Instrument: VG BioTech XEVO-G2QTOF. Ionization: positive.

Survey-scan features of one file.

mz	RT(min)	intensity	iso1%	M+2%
130.051	8.23	2.1e2	-	-
142.122	8.23	1.5e2	-	-
91.506	8.23	1.4e2	-	-
130.965	8.23	1.1e2	-	-
160.098	8.23	1.1e2	-	-
279.229	8.24	2.6e2	-	-
141.987	8.24	1.5e2	-	-
224.163	8.24	2.2e2	-	-
269.205	8.24	1.4e2	-	-
112.521	8.25	1.4e2	-	-
153.126	8.25	1.3e2	-	-
460.280	8.25	1.2e2	-	-
190.956	8.25	1.1e2	-	-
602.270	8.25	1.8e2	-	-
148.060	8.25	1.4e2	-	-
169.976	8.26	1.2e2	-	-
342.297	8.26	1.1e2	-	-
130.048	8.26	2.7e2	-	-
163.039	8.27	4.0e2	-	-
184.986	8.29	4.2e2	-	-
110.019	8.29	3.6e2	-	-
112.518	8.29	2.1e2	-	-
295.229	8.29	1.9e2	-	-
91.504	8.29	1.5e2	-	-
648.220	8.30	2.0e2	-	-
111.117	8.30	1.9e2	-	-
223.987	8.30	1.4e2	-	-
281.246	8.30	3.0e2	-	-
158.959	8.30	2.7e2	-	-
449.108	8.30	2.6e2	-	-
130.052	8.30	1.8e2	-	-
141.985	8.30	1.5e2	-	-
190.961	8.30	1.1e2	-	-
69.070	8.31	1.2e2	-	-
211.170	8.31	1.1e2	-	-
251.140	8.31	3.2e2	-	-
188.960	8.32	1.5e2	-	-
151.032	8.32	1.1e2	-	-
111.521	8.32	3.3e2	-	-
224.167	8.32	2.5e2	-	-
131.530	8.32	1.7e2	-	-
449.119	8.32	1.6e2	-	-
163.042	8.33	2.3e2	-	-
227.201	8.33	1.9e2	-	-
165.986	8.33	1.2e2	-	-
141.983	8.33	1.4e2	-	-
280.241	8.33	1.2e2	-	-
148.063	8.33	1.1e2	-	-
153.130	8.34	2.0e2	-	-
151.035	8.34	1.8e2	-	-
149.931	8.34	1.3e2	-	-
186.957	8.34	1.3e2	-	-
297.240	8.35	1.3e2	-	-
147.073	8.35	1.3e2	-	-
281.246	8.36	3.7e2	-	-
184.986	8.36	4.4e2	-	-
224.164	8.36	2.6e2	-	-
131.536	8.36	1.4e2	-	-
368.147	8.36	1.7e2	-	-
511.191	8.36	1.2e2	-	-
139.988	8.37	3.4e2	-	-
367.145	8.37	3.0e2	-	-
148.059	8.37	1.6e2	-	-
158.961	8.37	3.1e2	-	-
186.979	8.37	2.5e2	-	-
648.209	8.37	2.4e2	-	-
527.188	8.37	1.3e2	-	-
367.651	8.37	1.2e2	-	-
113.018	8.37	1.1e2	-	-
297.248	8.38	2.2e2	-	-
449.110	8.38	2.2e2	-	-
156.990	8.38	1.8e2	-	-
91.502	8.38	1.6e2	-	-
295.224	8.38	2.2e2	-	-
354.275	8.38	1.6e2	-	-
156.994	8.38	1.5e2	-	-
335.260	8.39	1.8e2	-	-
281.253	8.39	1.5e2	-	-
497.309	8.39	1.4e2	-	-
186.976	8.39	1.2e2	-	-
131.531	8.39	1.4e2	-	-
223.987	8.39	1.3e2	-	-
297.233	8.40	1.2e2	-	-
342.302	8.40	1.1e2	-	-
367.152	8.40	3.4e2	-	-
153.127	8.40	1.2e2	-	-
694.406	8.41	1.3e2	-	-
140.995	8.41	1.8e2	-	-
224.160	8.41	1.6e2	-	-
90.508	8.42	3.2e2	-	-
110.019	8.42	2.3e2	-	-
141.985	8.42	1.7e2	-	-
94.045	8.42	1.6e2	-	-
149.929	8.43	2.1e2	-	-
182.958	8.43	1.2e2	-	-
265.156	8.43	1.2e2	-	-
297.243	8.43	4.4e2	-	-
295.229	8.43	1.4e2	-	-
128.107	8.43	1.2e2	-	-
281.239	8.44	1.7e2	-	-
190.957	8.44	1.5e2	-	-
139.983	8.44	1.5e2	-	-
113.021	8.44	1.2e2	-	-
148.060	8.44	2.1e2	-	-
169.976	8.44	1.9e2	-	-
131.533	8.44	1.3e2	-	-
156.991	8.47	1.9e2	-	-
199.167	8.47	1.4e2	-	-
195.993	8.47	1.3e2	-	-
251.198	8.47	1.2e2	-	-
90.505	8.47	3.8e2	-	-
227.199	8.47	2.0e2	-	-
158.957	8.47	1.9e2	-	-
648.203	8.47	1.7e2	-	-
281.247	8.48	3.4e2	-	-
130.050	8.48	1.5e2	-	-
147.931	8.49	1.8e2	-	-
381.081	8.49	1.7e2	-	-
178.989	8.49	1.2e2	-	-
251.137	8.49	3.3e2	-	-
279.231	8.49	4.5e2	-	-
158.964	8.49	3.0e2	-	-
186.956	8.49	2.0e2	-	-
141.985	8.49	1.5e2	-	-
140.992	8.49	1.5e2	-	-
186.985	8.49	1.3e2	-	-
114.016	8.49	1.2e2	-	-
112.519	8.50	2.5e2	-	-
171.150	8.50	1.2e2	-	-
94.045	8.50	2.0e2	-	-
147.076	8.51	1.4e2	-	-
186.978	8.51	1.9e2	-	-
158.960	8.51	3.6e2	-	-
295.231	8.51	1.7e2	-	-
211.171	8.51	1.1e2	-	-
518.327	8.52	4.6e2	-	-
224.164	8.52	3.6e2	-	-
169.980	8.52	1.3e2	-	-
165.982	8.52	1.2e2	-	-
130.048	8.52	2.3e2	-	-
335.200	8.53	1.9e2	-	-
176.089	8.53	1.6e2	-	-
149.931	8.53	1.4e2	-	-
142.122	8.53	1.3e2	-	-
181.121	8.53	1.3e2	-	-
449.106	8.53	2.7e2	-	-
188.957	8.53	2.2e2	-	-
163.032	8.53	1.8e2	-	-
181.119	8.53	1.3e2	-	-
90.506	8.53	3.5e2	-	-
251.142	8.54	3.2e2	-	-
281.247	8.54	2.5e2	-	-
102.034	8.54	1.6e2	-	-
158.983	8.54	1.6e2	-	-
279.235	8.54	3.0e2	-	-
564.405	8.55	2.1e2	-	-
148.061	8.55	1.6e2	-	-
130.051	8.55	2.6e2	-	-
251.200	8.55	1.9e2	-	-
147.932	8.56	1.9e2	-	-
280.234	8.56	1.1e2	-	-
182.960	8.57	1.2e2	-	-
224.164	8.58	2.9e2	-	-
353.274	8.58	2.3e2	-	-
295.224	8.58	1.9e2	-	-
449.113	8.59	2.8e2	-	-
160.098	8.59	1.7e2	-	-
279.241	8.59	1.4e2	-	-
156.991	8.59	1.5e2	-	-
335.195	8.59	1.2e2	-	-
512.301	8.60	2.3e2	-	-
112.521	8.60	1.8e2	-	-
297.247	8.60	1.4e2	-	-
163.039	8.60	3.6e2	-	-
190.957	8.60	1.4e2	-	-
251.139	8.61	3.9e2	-	-
113.017	8.61	2.2e2	-	-
421.240	8.61	1.5e2	-	-
90.507	8.61	4.3e2	-	-
149.930	8.61	1.5e2	-	-
171.151	8.62	1.5e2	-	-
199.168	8.62	1.3e2	-	-
112.517	8.64	2.2e2	-	-
113.015	8.64	2.1e2	-	-
94.045	8.64	1.8e2	-	-
281.252	8.65	1.9e2	-	-
140.996	8.65	1.7e2	-	-
648.201	8.65	2.1e2	-	-
153.126	8.65	1.6e2	-	-
110.022	8.65	1.3e2	-	-
293.215	8.66	1.6e2	-	-
182.962	8.66	1.6e2	-	-
156.986	8.66	1.2e2	-	-
141.983	8.66	1.9e2	-	-
171.145	8.66	1.6e2	-	-
251.197	8.66	1.3e2	-	-
649.211	8.66	1.2e2	-	-
297.245	8.67	2.1e2	-	-
130.049	8.67	4.3e2	-	-
110.019	8.67	2.4e2	-	-
223.990	8.67	1.6e2	-	-
128.107	8.67	1.3e2	-	-
509.185	8.67	1.3e2	-	-
225.190	8.67	1.3e2	-	-
449.105	8.68	1.7e2	-	-
160.096	8.68	1.4e2	-	-
282.249	8.68	1.4e2	-	-
91.500	8.68	1.3e2	-	-
279.231	8.68	3.1e2	-	-
131.533	8.68	1.8e2	-	-
132.529	8.68	1.2e2	-	-
284.910	8.68	1.1e2	-	-
381.073	8.69	1.7e2	-	-
518.322	8.69	1.6e2	-	-
169.975	8.69	1.3e2	-	-
94.044	8.69	1.3e2	-	-
165.985	8.69	1.2e2	-	-
355.099	8.69	1.4e2	-	-
163.039	8.69	4.0e2	-	-
113.017	8.70	3.0e2	-	-
381.082	8.70	1.5e2	-	-
224.162	8.70	1.9e2	-	-
142.123	8.70	1.9e2	-	-
102.032	8.70	1.3e2	-	-
158.960	8.71	2.4e2	-	-
329.250	8.71	1.6e2	-	-
112.519	8.71	2.4e2	-	-
91.504	8.71	2.2e2	-	-
148.059	8.71	2.1e2	-	-
151.035	8.72	1.3e2	-	-
195.997	8.73	1.6e2	-	-
227.201	8.73	1.5e2	-	-
163.037	8.73	3.3e2	-	-
527.190	8.73	1.3e2	-	-
449.104	8.73	2.0e2	-	-
355.105	8.74	1.4e2	-	-
131.534	8.74	1.3e2	-	-
648.232	8.74	1.7e2	-	-
140.993	8.75	2.1e2	-	-
190.955	8.75	2.1e2	-	-
94.047	8.75	1.9e2	-	-
91.507	8.75	1.2e2	-	-
188.957	8.75	1.8e2	-	-
94.043	8.75	1.5e2	-	-
90.505	8.75	4.5e2	-	-
223.987	8.75	1.8e2	-	-
158.957	8.76	1.7e2	-	-
169.977	8.77	1.2e2	-	-
151.034	8.77	1.2e2	-	-
171.151	8.77	1.2e2	-	-
148.064	8.77	1.2e2	-	-
449.113	8.77	1.8e2	-	-
186.979	8.78	2.6e2	-	-
649.209	8.78	1.3e2	-	-
195.994	8.79	1.4e2	-	-
335.194	8.79	1.2e2	-	-
142.119	8.79	1.1e2	-	-
224.166	8.79	1.6e2	-	-
281.249	8.79	3.3e2	-	-
449.102	8.79	2.3e2	-	-
251.202	8.79	1.2e2	-	-
182.960	8.82	1.7e2	-	-
227.196	8.83	1.2e2	-	-
142.988	8.83	1.2e2	-	-
176.093	8.83	1.2e2	-	-
186.985	8.83	2.6e2	-	-
110.021	8.83	1.8e2	-	-
251.137	8.84	3.2e2	-	-
449.109	8.84	2.6e2	-	-
91.504	8.84	2.2e2	-	-
188.956	8.84	1.4e2	-	-
156.991	8.85	2.0e2	-	-
94.045	8.85	1.7e2	-	-
113.019	8.85	2.4e2	-	-
147.931	8.85	2.1e2	-	-
297.239	8.85	2.9e2	-	-
148.063	8.85	2.1e2	-	-
188.959	8.85	1.5e2	-	-
335.195	8.85	1.2e2	-	-
355.103	8.86	1.3e2	-	-
648.202	8.86	2.0e2	-	-
158.963	8.87	2.5e2	-	-
110.020	8.87	2.1e2	-	-
449.119	8.87	1.3e2	-	-
147.928	8.87	1.4e2	-	-
153.129	8.87	1.4e2	-	-
148.059	8.87	1.2e2	-	-
223.988	8.88	1.8e2	-	-
140.993	8.88	1.6e2	-	-
188.956	8.89	1.8e2	-	-
186.979	8.89	1.8e2	-	-
182.983	8.89	1.2e2	-	-
111.520	8.90	4.5e2	-	-
281.246	8.90	1.5e2	-	-
355.109	8.90	1.3e2	-	-
251.141	8.90	3.9e2	-	-
279.235	8.90	2.6e2	-	-
335.197	8.91	1.2e2	-	-
130.049	8.91	2.5e2	-	-
112.518	8.91	2.4e2	-	-
110.019	8.91	2.3e2	-	-
381.080	8.91	1.8e2	-	-
91.505	8.91	2.2e2	-	-
186.982	8.91	2.0e2	-	-
149.931	8.92	1.4e2	-	-
176.091	8.92	1.2e2	-	-
279.232	8.92	3.1e2	-	-
163.037	8.92	2.8e2	-	-
148.059	8.92	1.8e2	-	-
142.122	8.92	1.7e2	-	-
449.108	8.93	2.0e2	-	-
153.131	8.93	1.6e2	-	-
113.015	8.93	3.0e2	-	-
140.997	8.93	1.6e2	-	-
213.184	8.93	1.2e2	-	-
147.932	8.93	1.1e2	-	-
90.503	8.94	2.3e2	-	-
113.019	8.94	1.9e2	-	-
255.232	8.94	1.8e2	-	-
335.206	8.94	1.4e2	-	-
91.500	8.94	1.8e2	-	-
131.534	8.94	1.3e2	-	-
281.250	8.95	1.8e2	-	-
648.215	8.95	1.7e2	57	-
449.112	8.96	2.6e2	-	-
156.989	8.96	2.1e2	-	-
165.982	8.97	1.2e2	-	-
223.992	8.97	1.2e2	-	-
141.985	8.97	1.1e2	-	-
110.021	8.99	2.9e2	-	-
279.230	8.99	2.6e2	-	-
655.241	8.99	1.5e2	-	-
265.152	8.99	1.4e2	-	-
102.033	8.99	1.4e2	-	-
91.504	9.00	2.0e2	-	-
449.120	9.00	1.3e2	-	-
140.997	9.01	2.2e2	-	-
649.211	9.01	1.6e2	-	-
140.994	9.02	2.0e2	-	-
648.198	9.02	1.7e2	-	-
381.084	9.02	1.5e2	-	-
158.962	9.03	3.0e2	-	-
188.958	9.03	1.5e2	-	-
456.684	9.03	4.5e2	29	-
279.228	9.03	2.4e2	-	-
648.221	9.03	2.3e2	-	-
213.186	9.03	1.1e2	-	-
112.519	9.04	2.9e2	-	-
148.061	9.04	2.1e2	-	-
355.102	9.04	1.4e2	-	-
186.980	9.04	2.4e2	-	-
297.240	9.04	2.0e2	-	-
190.956	9.04	1.5e2	-	-
163.038	9.05	3.4e2	-	-
90.507	9.05	2.5e2	-	-
284.916	9.05	1.7e2	-	-
182.984	9.05	1.2e2	-	-
165.986	9.05	1.6e2	-	-
188.962	9.06	1.4e2	-	-
128.106	9.06	1.8e2	-	-
199.169	9.06	1.8e2	-	-
648.224	9.07	1.9e2	-	-
163.032	9.07	1.3e2	-	-
335.203	9.07	1.2e2	-	-
649.212	9.07	1.1e2	-	-
284.333	9.07	2.4e2	-	-
176.091	9.07	1.8e2	-	-
457.196	9.07	1.3e2	-	-
182.961	9.08	1.5e2	-	-
139.988	9.08	4.4e2	-	-
255.233	9.08	1.6e2	-	-
90.501	9.09	3.3e2	-	-
478.297	9.09	2.7e2	39	-
91.503	9.09	1.6e2	-	-
142.119	9.09	1.5e2	-	-
102.034	9.09	1.8e2	-	-
141.983	9.09	2.4e2	-	-
131.533	9.09	1.5e2	-	-
527.195	9.10	1.3e2	-	-
186.984	9.10	2.1e2	-	-
255.229	9.10	1.4e2	-	-
171.148	9.10	1.2e2	-	-
521.354	9.11	1.4e2	-	-
151.037	9.11	1.4e2	-	-
281.240	9.11	1.4e2	-	-
158.960	9.11	2.8e2	-	-
639.231	9.11	1.6e2	-	-
457.185	9.11	1.1e2	-	-
163.039	9.12	4.1e2	-	-
449.105	9.13	3.4e2	-	-
156.990	9.14	2.2e2	-	-
649.219	9.14	1.4e2	-	-
139.987	9.16	3.8e2	-	-
200.201	9.16	3.5e2	-	-
94.044	9.16	2.8e2	-	-
110.021	9.16	2.3e2	-	-
99.511	9.16	1.4e2	-	-
355.103	9.16	1.2e2	-	-
195.993	9.17	1.5e2	-	-
176.092	9.17	1.3e2	-	-
